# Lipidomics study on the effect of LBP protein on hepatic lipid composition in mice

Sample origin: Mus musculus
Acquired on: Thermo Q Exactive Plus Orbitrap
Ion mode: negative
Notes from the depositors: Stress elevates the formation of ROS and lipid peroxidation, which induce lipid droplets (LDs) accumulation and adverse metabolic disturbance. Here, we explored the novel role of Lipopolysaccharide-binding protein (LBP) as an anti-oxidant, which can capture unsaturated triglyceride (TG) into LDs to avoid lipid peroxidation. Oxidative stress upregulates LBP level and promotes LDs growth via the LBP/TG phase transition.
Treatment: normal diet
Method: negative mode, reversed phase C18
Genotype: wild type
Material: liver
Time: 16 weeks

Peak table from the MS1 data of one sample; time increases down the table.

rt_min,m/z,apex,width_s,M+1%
12.85,730.8196,5.0e4,48,-
12.85,476.7944,4.5e4,19,-
12.85,562.8216,4.3e4,33,-
12.85,605.8849,4.1e4,77,-
12.88,618.8469,6.0e4,30,-
12.88,604.8061,5.1e4,141,-
12.88,412.8494,5.0e4,130,-
12.88,392.8355,4.7e4,252,-
12.88,468.8322,4.7e4,123,-
12.88,506.8583,4.6e4,70,-
12.88,716.8376,4.4e4,48,-
12.88,786.7704,3.6e4,21,-
12.90,896.6399,1.9e5,7,64
12.90,833.6704,1.2e5,7,-
12.90,718.8516,9.2e4,62,-
12.90,364.8752,6.0e4,59,-
12.90,336.8921,4.7e4,22,-
12.92,654.5564,2.3e5,5,-
12.92,420.9033,6.6e4,34,-
12.92,215.0638,5.9e4,155,-
12.92,266.0190,3.6e4,33,-
12.94,588.6878,1.3e5,22,-
12.94,458.8771,8.2e4,62,-
12.94,871.6855,6.6e4,7,-
12.94,586.6855,6.2e4,25,-
12.94,587.6870,6.1e4,25,-
12.94,594.8486,4.9e4,26,-
12.94,658.8073,4.5e4,19,-
12.97,724.8017,7.7e4,42,-
12.97,238.8684,4.2e4,107,-
12.97,608.8878,3.9e4,14,-
13.01,327.2520,4.4e4,8,-
13.01,452.8616,3.9e4,45,-
13.01,464.8771,3.8e4,55,-
13.01,634.8868,3.6e4,55,-
13.04,981.6454,2.6e5,7,61
13.04,1117.6187,1.0e5,8,42
13.04,903.6287,7.6e4,7,-
13.04,334.8953,6.1e4,166,-
13.04,770.7946,4.8e4,54,-
